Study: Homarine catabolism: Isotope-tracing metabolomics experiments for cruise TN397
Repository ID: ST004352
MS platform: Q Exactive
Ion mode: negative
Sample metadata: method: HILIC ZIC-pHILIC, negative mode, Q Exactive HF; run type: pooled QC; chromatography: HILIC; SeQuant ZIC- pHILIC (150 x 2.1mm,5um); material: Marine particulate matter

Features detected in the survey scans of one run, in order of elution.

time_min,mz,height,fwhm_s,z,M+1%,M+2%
21.42,200.0939,4.5e4,12,-,-,-
21.50,76.9869,4.1e5,6,-,-,-
21.50,199.1701,4.4e4,26,-,-,-
21.52,263.9119,5.8e4,6,-,-,-
21.53,148.9610,3.9e5,348,-,-,-
21.53,68.0243,5.8e4,8,-,-,-
21.53,142.0401,5.8e4,48,-,-,-
21.53,211.9120,4.8e4,16,-,-,-
21.58,115.0503,5.1e4,65,-,-,-
21.59,122.0349,4.7e5,7,-,-,-
21.61,61.0088,1.2e5,11,-,-,-
21.66,134.9809,2.0e5,22,-,-,-
21.67,107.0371,4.9e4,24,-,-,-
21.72,138.0300,1.2e5,12,-,-,-
21.72,173.0462,1.0e5,11,-,-,-
21.72,61.0271,6.6e4,11,-,-,-
21.73,98.9657,4.7e5,88,-,-,-
21.73,66.0085,4.3e5,8,-,-,-
21.73,163.0618,3.8e5,13,-,-,-
21.73,131.0354,3.8e5,16,-,-,-
21.73,107.0240,3.6e5,15,-,-,-
21.73,93.0083,3.3e5,20,-,-,-
21.73,111.0553,3.2e5,56,-,-,-
21.73,130.0401,3.1e5,13,-,-,-
21.73,121.0397,2.5e5,18,-,-,-
21.73,157.0512,2.3e5,20,-,-,-
21.73,159.0669,2.3e5,12,-,-,-
21.73,175.0619,2.1e5,19,-,-,-
21.73,149.0460,2.1e5,13,-,-,-
21.73,138.0664,1.7e5,18,-,-,-
21.73,160.0509,1.6e5,11,-,-,-
21.73,189.0777,1.6e5,7,-,-,-
21.73,116.0244,1.6e5,17,-,-,-
21.73,186.0780,1.4e5,20,-,-,-
21.73,146.0715,1.2e5,9,-,-,-
21.73,146.0351,1.1e5,17,-,-,-
21.73,134.0714,9.7e4,7,-,-,-
21.73,117.0199,9.0e4,11,-,-,-
21.73,119.0605,7.7e4,11,-,-,-
21.73,158.0465,7.5e4,14,-,-,-
21.73,137.0460,7.2e4,16,-,-,-
21.73,68.0242,7.0e4,14,-,-,-
21.73,193.0727,6.5e4,11,-,-,-
21.73,159.0305,6.4e4,7,-,-,-
21.73,147.0304,6.1e4,29,-,-,-
21.73,228.0888,6.1e4,8,-,-,-
21.73,174.0779,5.5e4,11,-,-,-
21.73,94.0400,5.4e4,13,-,-,-
21.73,115.0291,5.0e4,15,-,-,-
21.73,141.0660,4.7e4,16,-,-,-
21.73,176.0459,4.7e4,32,-,-,-
21.73,93.0447,4.6e4,19,-,-,-
21.73,96.0193,4.6e4,33,-,-,-
21.75,157.0113,5.6e4,36,-,-,-
21.76,112.0142,5.6e4,45,-,-,-
21.76,108.0444,5.0e4,19,-,-,-
21.76,143.0355,4.7e4,7,-,-,-
21.78,61.0269,8.4e4,4,-,-,-
21.80,154.0614,6.3e4,21,-,-,-
21.80,61.0431,4.4e4,11,-,-,-
21.81,76.9868,4.4e5,5,-,-,-
21.81,134.0350,4.0e5,20,-,-,-
21.81,110.0349,3.6e5,19,-,-,-
21.81,150.0665,3.3e5,12,-,-,-
21.81,108.0192,2.9e5,20,-,-,-
21.81,69.0082,2.2e5,14,-,-,-
21.81,84.0192,1.5e5,14,-,-,-
21.81,89.0134,1.5e5,10,-,-,-
21.81,127.0503,1.3e5,5,-,-,-
21.81,177.0776,1.3e5,17,-,-,-
21.81,140.0456,1.2e5,12,-,-,-
21.81,144.0558,1.1e5,20,-,-,-
21.81,173.0826,9.3e4,6,-,-,-
21.81,141.0297,5.7e4,14,-,-,-
21.81,164.0823,5.7e4,12,-,-,-
21.81,97.0033,5.3e4,24,-,-,-
21.81,112.0506,4.4e4,8,-,-,-
21.83,90.0086,3.5e5,13,-,-,-
21.83,171.0669,2.1e5,16,-,-,-
21.83,161.0462,1.3e5,19,-,-,-
21.83,133.0398,1.2e5,12,-,-,-
21.83,161.0825,6.7e4,17,-,-,-
21.83,61.0267,6.2e4,14,-,-,-
21.83,117.0448,5.6e4,19,-,-,-
21.83,205.0729,5.3e4,19,-,-,-
21.83,85.0396,5.1e4,24,-,-,-
21.92,61.1153,2.3e5,38,-,-,-
21.93,61.0088,1.4e5,20,-,-,-
21.98,214.0811,9.0e4,11,-,-,-
22.00,61.0359,9.6e4,19,-,-,-
22.03,96.9590,4.6e5,4,-,-,-
22.09,214.0808,8.8e4,26,-,-,-
22.11,61.0271,9.5e4,22,-,-,-
22.14,131.0354,5.0e5,10,-,-,-
22.14,90.0086,4.4e5,10,-,-,-
22.14,130.0401,4.0e5,10,-,-,-
22.14,121.0509,3.9e5,10,-,-,-
22.14,159.0669,3.0e5,10,-,-,-
22.14,175.0618,2.6e5,10,-,-,-
22.14,171.0669,2.5e5,11,-,-,-
22.14,157.0512,2.5e5,17,-,-,-
22.14,119.0241,1.7e5,10,-,-,-
22.14,133.0398,1.5e5,10,-,-,-
22.14,152.0457,1.5e5,11,-,-,-
22.14,96.0080,1.5e5,10,-,-,-
22.14,164.0459,1.4e5,18,-,-,-
22.14,202.0731,1.3e5,12,-,-,-
22.14,201.0778,9.9e4,18,-,-,-
22.14,161.0825,8.5e4,12,-,-,-
22.14,151.0617,8.4e4,11,-,-,-
22.14,179.0569,8.3e4,21,-,-,-
22.14,132.0193,8.3e4,8,-,-,-
22.14,151.0505,8.2e4,13,-,-,-
22.14,193.0727,7.6e4,18,-,-,-
22.14,200.0573,7.4e4,8,-,-,-
22.14,205.0729,7.1e4,20,-,-,-
22.14,183.0671,6.7e4,9,-,-,-
22.14,156.0559,6.2e4,21,-,-,-
22.14,93.0447,6.0e4,7,-,-,-
22.14,135.0191,5.8e4,31,-,-,-
22.14,141.0660,5.3e4,7,-,-,-
22.14,117.0448,5.3e4,14,-,-,-
22.14,191.0933,5.1e4,13,-,-,-
22.14,174.0779,5.1e4,8,-,-,-
22.15,61.0087,1.6e5,8,-,-,-
22.17,76.9869,4.9e5,5,-,-,-
22.17,65.9974,3.4e5,6,-,-,-
22.17,94.0036,1.7e5,4,-,-,-
22.17,161.0461,1.7e5,10,-,-,-
22.17,76.0028,1.7e5,6,-,-,-
22.17,73.0157,1.6e5,11,-,-,-
22.17,104.0243,1.1e5,7,-,-,-
22.17,84.0273,1.1e5,13,-,-,-
22.17,135.0302,1.0e5,11,-,-,-
22.17,79.0290,9.8e4,12,-,-,-
22.17,147.0304,8.6e4,10,-,-,-
22.17,165.0774,7.3e4,17,-,-,-
22.17,188.0573,7.3e4,18,-,-,-
22.17,94.0400,6.9e4,13,-,-,-
22.17,85.0032,5.6e4,23,-,-,-
22.17,137.0540,5.4e4,14,-,-,-
22.17,227.0575,4.6e4,18,-,-,-
22.17,108.0444,4.5e4,16,-,-,-
22.18,61.9963,5.0e5,5,-,-,-
22.20,184.0624,7.1e4,9,-,-,-
22.20,158.0353,6.0e4,8,-,-,-
22.20,142.0401,5.8e4,38,-,-,-
22.20,61.0275,4.8e4,8,-,-,-
22.20,96.0444,4.7e4,12,-,-,-
22.23,61.0046,7.6e4,13,-,-,-
22.24,163.0618,4.5e5,10,-,-,-
22.24,76.9868,3.8e5,4,-,-,-
22.24,118.0400,3.2e5,10,-,-,-
22.24,135.0554,1.3e5,7,-,-,-
22.24,135.0667,8.9e4,13,-,-,-
22.24,158.0465,8.4e4,13,-,-,-
22.24,95.0604,6.7e4,46,-,-,-
22.24,141.0297,6.6e4,50,-,-,-
22.24,149.0348,6.2e4,11,-,-,-
22.24,177.0412,5.1e4,15,-,-,-
22.26,129.0911,1.2e5,56,-,-,-
22.28,85.0396,4.9e4,11,-,-,-
22.31,61.9965,4.8e5,11,-,-,-
22.32,122.0350,3.5e5,15,-,-,-
22.32,76.9869,2.7e5,5,-,-,-
22.32,61.0368,5.0e4,7,-,-,-
22.37,88.0393,5.1e4,20,-,-,-
22.37,109.9410,4.7e4,27,-,-,-
22.40,213.0739,8.9e4,7,-,-,-
22.40,68.0243,4.6e4,6,-,-,-
22.43,61.0040,5.9e4,16,-,-,-
22.49,61.0088,1.1e5,21,-,-,-
22.51,61.9962,4.5e5,6,-,-,-
22.54,145.0511,5.2e5,6,-,-,-
22.54,66.0085,4.0e5,7,-,-,-
22.54,131.0354,3.5e5,10,-,-,-
22.54,90.0086,3.1e5,6,-,-,-
22.54,159.0668,2.0e5,7,-,-,-
22.54,111.0189,1.8e5,27,-,-,-
22.54,98.0348,1.4e5,7,-,-,-
22.54,110.0431,1.1e5,8,-,-,-
22.54,107.0371,7.0e4,30,-,-,-
22.54,108.0386,6.6e4,24,-,-,-
22.54,132.0194,6.6e4,20,-,-,-
22.54,176.0460,6.1e4,6,-,-,-
22.54,158.0464,5.1e4,10,-,-,-
22.54,159.0302,5.1e4,31,-,-,-
22.54,174.0779,4.5e4,9,-,-,-
22.59,114.0186,1.2e5,30,-,-,-
22.60,214.0802,8.4e4,21,-,-,-
22.62,61.0010,3.5e5,6,-,-,-
22.66,216.0889,4.5e4,36,-,-,-
22.71,122.0349,4.1e5,13,1,7,-
22.71,76.9869,2.9e5,7,-,-,-
22.71,97.0032,4.6e4,31,-,-,-
22.77,174.9404,5.1e4,28,-,-,-
22.79,115.0503,4.5e4,12,-,-,-
22.80,61.0174,2.8e5,20,-,-,-
22.80,188.0574,4.7e4,8,-,-,-
22.85,122.0349,3.5e5,6,-,-,-
22.88,61.0359,8.0e4,45,-,-,-
22.90,76.9868,2.0e5,5,-,-,-
23.01,61.9969,3.7e5,7,-,-,-
23.02,107.0491,4.8e4,54,-,-,-
23.04,61.0087,1.3e5,12,-,-,-
23.04,61.0045,7.5e4,16,-,-,-
23.13,192.9720,1.0e5,63,-,-,-
23.15,122.0349,3.2e5,10,-,-,-
23.16,214.0807,9.2e4,21,-,-,-
23.19,61.0269,8.1e4,15,-,-,-
23.22,174.9405,4.7e4,32,-,-,-
23.25,100.9845,1.1e5,80,-,-,-
23.25,61.0086,8.5e4,11,-,-,-
23.30,93.0193,5.0e4,10,-,-,-
23.32,137.0347,1.7e5,16,-,-,-
23.33,122.0349,4.4e5,12,-,-,-
23.41,121.0397,2.3e5,15,-,-,-
23.41,213.0738,6.7e4,7,-,-,-
23.42,61.0368,7.4e4,14,-,-,-
23.42,214.0815,6.2e4,13,-,-,-
23.42,174.0666,5.3e4,11,-,-,-
23.45,138.0300,1.1e5,19,-,-,-
23.47,263.9119,5.3e4,40,-,-,-
23.49,61.9969,3.8e5,6,-,-,-
23.49,116.9275,3.0e5,58,-,-,-
23.49,227.0575,5.2e4,14,-,-,-
23.49,156.9424,5.2e4,26,-,-,-
23.50,107.0240,4.2e5,19,-,-,-
23.56,99.0189,4.9e5,20,-,-,-
23.58,61.0016,2.7e5,7,-,-,-
23.58,138.9135,4.5e4,36,-,-,-
23.62,214.0800,7.5e4,19,-,-,-
23.65,61.0431,4.7e4,12,-,-,-
23.65,117.0448,4.6e4,22,-,-,-
23.65,164.0822,4.6e4,19,-,-,-
23.69,94.9920,3.1e5,127,-,-,-
23.69,61.0088,1.7e5,31,-,-,-
23.69,61.0041,8.9e4,7,-,-,-
23.69,143.0705,7.2e4,18,-,-,-
23.70,61.0007,5.0e5,63,-,-,-
23.70,117.0199,7.8e4,35,-,-,-
23.70,82.9598,5.7e4,16,-,-,-
23.70,99.9880,5.0e4,20,-,-,-
23.73,221.0679,5.8e4,39,-,-,-
23.75,213.0738,7.3e4,8,-,-,-
23.76,61.0044,7.4e4,13,-,-,-
23.76,226.8693,5.3e4,45,-,-,-
23.76,228.0887,4.7e4,10,-,-,-
23.76,207.0521,4.7e4,6,-,-,-
23.76,115.0027,4.5e4,11,-,-,-
23.78,165.0775,5.7e4,24,-,-,-
23.79,61.0016,2.5e5,9,-,-,-
23.79,173.0826,6.6e4,58,-,-,-
23.81,127.0391,5.2e4,42,-,-,-
23.82,152.0345,4.6e4,10,-,-,-
23.85,61.0088,1.5e5,14,-,-,-
23.85,68.0242,5.3e4,37,-,-,-
23.85,119.0353,4.8e4,14,-,-,-
23.87,96.0080,4.3e5,25,-,-,-
23.87,138.0300,2.5e5,31,-,-,-
23.87,103.0389,9.4e4,41,-,-,-
23.89,124.0506,4.6e5,35,-,-,-
23.89,227.0576,4.8e4,17,-,-,-
23.89,232.0841,4.6e4,13,-,-,-
23.90,105.0447,4.8e5,39,-,-,-
23.90,94.0399,8.1e4,51,-,-,-
23.90,142.0402,5.4e4,30,-,-,-
23.90,76.9688,5.1e4,13,-,-,-
23.90,165.0776,4.8e4,10,-,-,-
23.92,93.0196,5.5e4,7,-,-,-
23.93,61.0174,4.9e5,17,-,-,-
23.93,217.0728,6.2e4,42,-,-,-
23.93,199.0621,5.2e4,31,-,-,-
23.96,145.0511,4.6e5,99,-,-,-
23.98,105.0447,4.5e5,18,-,-,-
23.98,163.0506,6.4e4,5,-,-,-
23.98,135.9818,4.5e4,12,-,-,-
23.99,104.0242,1.1e5,6,-,-,-
23.99,116.0788,5.7e4,7,-,-,-
24.01,98.0349,2.2e5,28,-,-,-
24.01,164.0822,6.1e4,27,-,-,-
24.02,93.0083,4.4e5,40,-,-,-
24.02,218.0681,6.0e4,28,-,-,-
24.02,117.0546,5.9e4,15,-,-,-
24.02,200.0574,5.6e4,24,-,-,-
24.04,228.0698,6.3e4,55,-,-,-
24.04,157.0114,5.9e4,63,-,-,-
24.04,160.0621,5.3e4,68,-,-,-
24.04,143.0354,4.7e4,7,-,-,-
24.07,81.0447,4.8e5,44,-,-,-
24.07,192.0410,5.4e4,42,-,-,-
24.07,122.0431,4.8e4,18,-,-,-
24.07,114.0298,4.6e4,18,-,-,-
24.08,61.0368,8.4e4,17,-,-,-
24.08,123.0077,6.5e4,11,-,-,-
24.08,190.9183,5.4e4,9,-,-,-
24.10,61.0088,1.6e5,16,-,-,-
24.10,93.0447,6.7e4,29,-,-,-
24.10,142.0613,5.9e4,41,-,-,-
24.12,123.0554,3.5e5,90,-,-,-
24.12,61.0029,1.0e5,10,-,-,-
24.12,106.0158,5.6e4,14,-,-,-
24.12,117.0448,5.5e4,28,-,-,-
24.13,89.0233,2.1e5,27,-,-,-
24.13,214.0808,8.0e4,36,-,-,-
24.13,195.0521,6.1e4,13,-,-,-
24.13,143.0706,5.2e4,8,-,-,-
24.13,99.0440,4.6e4,19,-,-,-
24.13,174.9405,4.5e4,11,-,-,-
24.15,88.0029,2.2e5,74,-,-,-
24.18,61.0174,4.0e5,6,-,-,-
24.18,138.9135,6.2e4,75,-,-,-
24.18,75.0187,4.7e4,5,-,-,-
24.19,61.0271,8.8e4,35,-,-,-
24.19,135.0667,6.5e4,85,-,-,-
24.21,124.0506,5.0e5,37,-,-,-
24.21,130.0401,3.1e5,86,-,-,-
24.21,100.0029,2.6e5,40,-,-,-
24.21,87.0269,6.3e4,10,-,-,-
24.21,153.0410,6.1e4,26,-,-,-
24.21,169.0613,5.8e4,13,-,-,-
24.22,110.0354,4.6e5,8,-,-,-
24.22,192.0774,5.4e4,36,-,-,-
24.22,115.0291,5.2e4,30,-,-,-
24.24,127.0390,5.0e4,8,-,-,-
24.25,121.0285,3.1e5,90,-,-,-
24.25,61.0026,1.3e5,7,-,-,-
24.27,96.9763,4.7e4,19,-,-,-
24.32,112.0029,1.6e5,29,-,-,-
24.32,80.0130,6.3e4,16,-,-,-
24.33,105.0447,4.5e5,6,-,-,-
24.33,120.9713,6.0e4,7,-,-,-
24.33,219.0885,5.1e4,38,-,-,-
24.33,126.0663,4.8e4,23,-,-,-
24.35,61.0174,3.5e5,10,-,-,-
24.35,109.0033,1.0e5,35,-,-,-
24.35,142.0402,5.6e4,27,-,-,-
24.35,104.0342,5.5e4,17,-,-,-
24.35,131.0453,5.0e4,25,-,-,-
24.35,144.0293,4.8e4,22,-,-,-
24.36,198.0227,4.5e4,6,-,-,-
24.36,122.0431,4.5e4,13,-,-,-
24.38,88.0393,8.3e4,67,-,-,-
24.38,61.0368,6.1e4,8,-,-,-
24.38,164.0822,6.1e4,37,-,-,-
24.39,135.9442,6.6e4,28,-,-,-
24.39,171.0405,5.6e4,40,-,-,-
24.41,93.0083,5.0e5,16,-,-,-
24.41,141.0297,2.4e5,54,-,-,-
24.41,78.9177,1.3e5,70,-,-,-
24.41,103.0138,8.3e4,10,-,-,-
24.41,195.0520,6.5e4,16,-,-,-
24.41,97.0113,4.9e4,6,-,-,-
24.42,72.9919,4.8e5,40,-,-,-
24.42,119.0241,4.6e5,62,-,-,-
24.42,69.0163,1.4e5,62,-,-,-
24.42,98.0429,5.0e4,47,-,-,-
24.44,67.0289,2.3e5,84,-,-,-
24.44,61.0088,1.4e5,12,-,-,-
24.44,79.0290,1.2e5,69,-,-,-
24.44,207.9529,5.1e4,25,-,-,-
24.44,84.0443,4.9e4,36,-,-,-
24.45,105.0447,5.2e5,13,-,-,-
24.45,123.0383,1.1e5,31,-,-,-
24.45,117.0200,7.4e4,21,-,-,-
24.45,108.0386,5.6e4,56,-,-,-
24.45,143.0354,5.4e4,6,-,-,-
24.45,117.0032,4.8e4,34,-,-,-
24.45,157.0247,4.8e4,11,-,-,-
24.45,115.0058,4.5e4,13,-,-,-
24.47,114.0298,5.1e4,9,-,-,-
24.48,165.0299,6.1e4,14,-,-,-
24.50,95.0603,6.5e4,76,-,-,-
24.50,190.9183,5.2e4,17,-,-,-
24.50,77.0133,4.7e4,27,-,-,-
24.53,214.0808,7.5e4,26,-,-,-
24.56,87.0189,2.5e5,84,-,-,-
24.56,61.9981,1.1e5,75,-,-,-
24.56,68.0242,6.0e4,20,-,-,-
24.56,100.0222,5.4e4,14,-,-,-
24.56,120.9712,5.3e4,4,-,-,-
24.58,72.9919,5.3e5,30,-,-,-
24.58,93.0334,4.5e5,101,1,9,-
24.58,72.0079,3.8e5,64,-,-,-
24.58,92.0494,1.7e5,115,-,-,-
24.58,83.0001,8.7e4,41,-,-,-
24.58,115.0026,5.0e4,35,-,-,-
24.58,206.0681,4.8e4,12,-,-,-
24.59,61.0014,3.2e5,9,-,-,-
24.59,120.0193,3.0e5,64,-,-,-
24.59,112.9982,1.9e5,70,-,-,-
24.59,71.0127,1.6e5,70,-,-,-
24.59,117.0181,1.3e5,41,-,-,-
24.59,189.0413,7.6e4,80,-,-,-
24.59,195.0520,5.8e4,11,-,-,-
24.59,123.0078,5.6e4,38,-,-,-
24.59,214.0790,5.6e4,18,-,-,-
24.61,112.0223,6.0e4,7,-,-,-
24.62,112.0142,1.1e5,56,-,-,-
24.62,96.0318,8.4e4,40,-,-,-
